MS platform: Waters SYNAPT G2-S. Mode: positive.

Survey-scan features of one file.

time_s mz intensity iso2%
132 241.103 7.1e3 -
132 423.122 6.2e3 -
132 314.193 6.0e3 -
132 152.070 5.7e3 -
132 197.078 4.3e3 -
132 225.122 4.2e3 -
132 229.102 3.7e3 -
132 133.101 3.5e3 -
132 205.121 3.3e3 -
132 231.061 2.9e3 -
132 119.085 2.7e3 -
132 425.101 2.7e3 -
132 251.088 2.4e3 -
132 209.078 2.4e3 -
132 151.111 2.4e3 -
132 343.133 2.3e3 -
132 105.069 2.2e3 -
137 287.098 2.3e6 -
137 130.049 1.4e6 -
137 265.116 8.2e5 -
137 248.090 2.5e5 -
137 136.075 1.9e5 -
137 129.065 1.7e5 -
137 247.106 1.4e5 -
137 147.076 9.4e4 -
137 220.095 2.9e4 -
137 263.137 2.9e4 -
137 289.104 2.8e4 -
137 267.119 1.1e4 -
137 300.178 7.4e3 -
137 202.085 5.9e3 -
141 118.064 1.8e5 -
141 105.033 7.6e4 -
141 283.113 4.8e4 -
141 330.188 2.3e4 -
141 177.053 2.2e4 -
141 123.043 1.5e4 -
141 425.173 1.3e4 -
141 397.107 1.2e4 -
141 145.028 1.0e4 -
